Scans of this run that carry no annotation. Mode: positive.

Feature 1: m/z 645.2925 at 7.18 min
581.2411; 1.000 | 582.2498; 0.384 | 613.2496; 0.380 | 495.2343; 0.376 | 494.2303; 0.347 | 314.9232; 0.290 | 410.9609; 0.290 | 316.2101; 0.286 | 301.1585; 0.282 | 238.2121; 0.269 | 583.2239; 0.269 | 281.9746; 0.265 | 146.0953; 0.261 | 310.6643; 0.257 | 586.4506; 0.257 | 297.1289; 0.249 | 359.9258; 0.241 | 612.2523; 0.241 | 411.3201; 0.237 | 446.9532; 0.237 | 465.9797; 0.237 | 581.3531; 0.233 | 194.0884; 0.228 | 354.1684; 0.228 | 499.0549; 0.228 | 211.1122; 0.224 | 404.1909; 0.224 | 513.4688; 0.224 | 547.1636; 0.220 | 614.2849; 0.220 | 462.1940; 0.212 | 480.0595; 0.212 | 516.4721; 0.212 | 253.1365; 0.208 | 410.9327; 0.204 | 428.4263; 0.204

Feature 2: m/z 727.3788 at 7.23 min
409.1605; 1.000 | 410.1628; 0.404 | 644.0137; 0.117 | 593.1013; 0.089 | 318.9731; 0.088 | 345.1592; 0.085 | 346.1842; 0.081 | 424.1654; 0.080 | 465.9714; 0.079 | 652.2966; 0.078 | 708.0181; 0.078 | 500.1405; 0.075 | 537.4453; 0.074 | 662.8862; 0.072 | 341.2122; 0.071 | 551.4925; 0.071 | 647.6744; 0.071 | 725.2795; 0.071 | 158.9620; 0.070 | 224.0986; 0.070 | 339.2065; 0.070 | 672.1981; 0.067 | 412.1805; 0.066 | 411.1646; 0.065 | 437.2372; 0.065 | 703.9464; 0.065 | 635.0291; 0.064 | 261.1531; 0.062 | 393.2275; 0.062 | 629.5444; 0.058 | 425.7121; 0.057 | 428.1588; 0.057 | 509.1400; 0.057 | 563.5549; 0.057 | 630.1887; 0.057 | 655.1003; 0.057

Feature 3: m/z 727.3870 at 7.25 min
409.1617; 1.000 | 410.1624; 0.321 | 411.1643; 0.155 | 341.2065; 0.125 | 426.1392; 0.122 | 285.9791; 0.117 | 641.0010; 0.108 | 368.9757; 0.106 | 452.9607; 0.098 | 496.6883; 0.098 | 616.1096; 0.098 | 560.2480; 0.096 | 440.3054; 0.095 | 543.6270; 0.095 | 634.8686; 0.093 | 330.1519; 0.091 | 622.0417; 0.086 | 644.1389; 0.084 | 622.9703; 0.083 | 479.4757; 0.081 | 278.0883; 0.079 | 309.1090; 0.079 | 403.8432; 0.079 | 465.2929; 0.079 | 547.0382; 0.079 | 602.8344; 0.079 | 644.0176; 0.079 | 707.2663; 0.079 | 490.1060; 0.078 | 511.5633; 0.078 | 435.0261; 0.076 | 131.0010; 0.074 | 590.5498; 0.073 | 405.9215; 0.071 | 649.8642; 0.071 | 446.8399; 0.069

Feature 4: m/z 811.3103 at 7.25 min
425.1361; 1.000 | 426.1344; 0.272 | 653.5069; 0.164 | 409.1557; 0.157 | 133.0866; 0.152 | 368.9987; 0.140 | 546.1123; 0.140 | 662.9477; 0.140 | 722.9358; 0.135 | 439.9839; 0.128 | 607.8337; 0.128 | 425.8887; 0.123 | 768.2664; 0.120 | 807.9873; 0.120 | 423.2928; 0.118 | 791.6708; 0.118 | 426.2502; 0.116 | 582.2463; 0.116 | 616.1639; 0.113 | 158.9545; 0.111 | 438.8658; 0.108 | 595.8234; 0.108 | 599.2385; 0.108 | 427.1261; 0.106 | 672.1775; 0.106 | 628.9153; 0.104 | 562.1196; 0.101 | 731.0418; 0.101 | 314.9693; 0.099 | 544.0446; 0.099 | 410.1593; 0.096 | 425.8024; 0.096 | 804.1056; 0.096 | 809.1984; 0.096 | 541.9855; 0.094 | 694.0650; 0.094

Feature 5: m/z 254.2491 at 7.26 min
254.2463; 1.000 | 207.0976; 0.167 | 93.0676; 0.158 | 162.0404; 0.158 | 237.1261; 0.144 | 180.9358; 0.140 | 182.0726; 0.138 | 193.9858; 0.132 | 222.1055; 0.132 | 240.0788; 0.132 | 195.0072; 0.125 | 233.0494; 0.123 | 212.9523; 0.121 | 240.1450; 0.119 | 128.9837; 0.113 | 227.1207; 0.107 | 115.9694; 0.105 | 138.9445; 0.101 | 152.9477; 0.101 | 159.1150; 0.097 | 231.1363; 0.093 | 201.1579; 0.091 | 222.8223; 0.089 | 176.0278; 0.086 | 214.9872; 0.084 | 242.9907; 0.072 | 208.9605; 0.062 | 146.9963; 0.053 | 230.9517; 0.051 | 222.8520; 0.047

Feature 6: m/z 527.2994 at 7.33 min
527.2938; 1.000 | 497.4337; 0.197 | 253.1398; 0.195 | 365.0069; 0.176 | 432.3653; 0.173 | 229.9549; 0.161 | 299.8339; 0.159 | 365.0602; 0.159 | 166.0884; 0.154 | 496.5952; 0.150 | 399.8935; 0.147 | 116.0574; 0.143 | 448.7645; 0.143 | 283.0921; 0.140 | 420.0032; 0.138 | 153.0559; 0.135 | 353.9627; 0.133 | 459.0976; 0.133 | 505.6568; 0.133 | 507.2378; 0.133 | 221.1530; 0.131 | 329.9422; 0.131 | 358.0971; 0.131 | 512.2207; 0.131 | 446.0115; 0.126 | 317.9113; 0.121 | 412.9000; 0.121 | 440.9488; 0.121 | 340.9791; 0.119 | 260.0544; 0.116 | 312.9945; 0.116 | 445.5199; 0.114 | 417.9948; 0.109 | 466.1862; 0.104 | 474.4773; 0.104 | 237.0955; 0.102

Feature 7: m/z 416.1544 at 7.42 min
416.1512; 1.000 | 356.1298; 0.898 | 300.0665; 0.741 | 244.0054; 0.319 | 301.0654; 0.188 | 358.1356; 0.183 | 357.1342; 0.165 | 216.9958; 0.157 | 272.0743; 0.098 | 380.8517; 0.088 | 237.0005; 0.086 | 257.0558; 0.086 | 374.1458; 0.076 | 184.0383; 0.075 | 255.0941; 0.074 | 271.0216; 0.073 | 188.9028; 0.071 | 256.0772; 0.071 | 206.9459; 0.070 | 172.1141; 0.069 | 187.9930; 0.069 | 203.9138; 0.069 | 312.0727; 0.068 | 409.2361; 0.068 | 360.8704; 0.067 | 235.0132; 0.061 | 295.1826; 0.061 | 168.0976; 0.059 | 353.4049; 0.059 | 242.9908; 0.058 | 355.1955; 0.058 | 192.0532; 0.056 | 302.0680; 0.056 | 211.1383; 0.055 | 333.0583; 0.054 | 336.9011; 0.054

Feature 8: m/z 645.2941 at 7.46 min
581.2352; 1.000 | 582.2421; 0.426 | 462.2020; 0.397 | 494.2346; 0.274 | 528.9711; 0.265 | 611.2806; 0.252 | 357.1937; 0.221 | 613.2672; 0.214 | 401.1958; 0.208 | 611.2346; 0.208 | 341.1555; 0.205 | 622.8907; 0.205 | 419.1062; 0.199 | 251.0700; 0.192 | 580.2645; 0.186 | 345.1665; 0.180 | 488.8818; 0.180 | 492.2141; 0.180 | 293.1073; 0.177 | 608.2605; 0.177 | 278.1313; 0.174 | 365.1361; 0.174 | 434.1812; 0.170 | 463.2064; 0.170 | 417.2017; 0.164 | 480.5613; 0.164 | 508.2556; 0.164 | 424.8870; 0.161 | 606.1616; 0.158 | 329.1076; 0.155 | 385.2257; 0.155 | 498.1085; 0.155 | 544.1513; 0.155 | 600.2473; 0.155 | 643.4469; 0.155 | 354.2435; 0.151

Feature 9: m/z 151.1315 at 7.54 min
135.1041; 1.000 | 151.1301; 0.434 | 134.0956; 0.319 | 136.1055; 0.268 | 120.0810; 0.132 | 137.1097; 0.078 | 132.0025; 0.052 | 148.1160; 0.035 | 121.0903; 0.033 | 135.0002; 0.033 | 108.0834; 0.031 | 118.0686; 0.028 | 149.1212; 0.028 | 105.0560; 0.027 | 107.0687; 0.027 | 106.0600; 0.026 | 121.8415; 0.026 | 106.9246; 0.026 | 122.0930; 0.026 | 95.0732; 0.025 | 107.0852; 0.022 | 131.0010; 0.019 | 131.9755; 0.017 | 93.0697; 0.014 | 128.0205; 0.014 | 134.8396; 0.013 | 134.1795; 0.013 | 135.9395; 0.013

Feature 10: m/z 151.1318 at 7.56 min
135.1042; 1.000 | 134.0972; 0.421 | 151.1317; 0.144 | 136.1077; 0.137 | 120.0816; 0.091 | 119.0727; 0.047 | 106.0636; 0.038 | 103.0517; 0.029 | 132.0037; 0.027 | 121.0839; 0.026 | 122.0940; 0.025 | 107.0727; 0.025 | 94.0649; 0.023 | 105.0703; 0.023 | 118.0680; 0.023 | 104.0487; 0.022 | 117.0608; 0.021 | 91.0513; 0.020 | 134.9019; 0.019 | 137.1791; 0.019 | 114.0232; 0.019 | 116.9316; 0.018 | 96.0772; 0.018 | 110.9730; 0.018 | 135.0638; 0.017 | 137.0532; 0.017 | 135.8884; 0.016 | 136.8343; 0.013 | 134.1725; 0.011

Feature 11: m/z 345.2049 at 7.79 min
345.2028; 1.000 | 343.2272; 0.197 | 343.1869; 0.149 | 329.2847; 0.124 | 234.9431; 0.113 | 284.1881; 0.113 | 132.0463; 0.107 | 243.1709; 0.098 | 149.0546; 0.096 | 313.1777; 0.094 | 202.9573; 0.092 | 281.0899; 0.092 | 248.9681; 0.088 | 203.1813; 0.084 | 325.2129; 0.084 | 255.1101; 0.082 | 213.9818; 0.080 | 261.9804; 0.080 | 293.9940; 0.080 | 341.8176; 0.076 | 163.0733; 0.075 | 292.2257; 0.073 | 302.2199; 0.073 | 183.0300; 0.071 | 285.2191; 0.067 | 299.1766; 0.067 | 233.1073; 0.065 | 285.2426; 0.057 | 292.0284; 0.057 | 290.8053; 0.055 | 303.0543; 0.052 | 234.0563; 0.044 | 325.0084; 0.044

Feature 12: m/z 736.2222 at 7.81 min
614.1592; 1.000 | 615.1654; 0.671 | 572.1508; 0.435 | 573.1533; 0.251 | 658.1859; 0.160 | 616.1754; 0.159 | 587.1740; 0.136 | 644.0060; 0.108 | 659.1835; 0.099 | 613.1688; 0.095 | 586.1697; 0.081 | 612.1659; 0.079 | 547.6808; 0.070 | 632.1651; 0.068 | 531.1754; 0.060 | 295.8943; 0.059 | 537.7500; 0.057 | 642.1354; 0.057 | 690.1175; 0.056 | 212.8538; 0.055 | 705.1933; 0.055 | 714.1744; 0.055 | 656.2012; 0.054 | 366.1219; 0.053 | 574.1399; 0.052 | 431.3811; 0.051 | 532.1344; 0.051 | 618.0131; 0.050 | 392.1746; 0.049 | 526.1602; 0.049 | 528.1707; 0.049 | 587.2225; 0.049 | 592.5684; 0.049 | 619.1664; 0.049 | 635.1646; 0.048 | 672.1287; 0.047

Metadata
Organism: Actinomyces odontolyticus
Acquired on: maXis
Preparation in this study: Biofilm ethyl acetate extraction, then acetonitrile/methanol; UHPLC Kinetex C18 with maXis qTOF, positive ESI, m/z 100-2000, data-dependent MS/MS.
Run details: material: biofilm extract
Title: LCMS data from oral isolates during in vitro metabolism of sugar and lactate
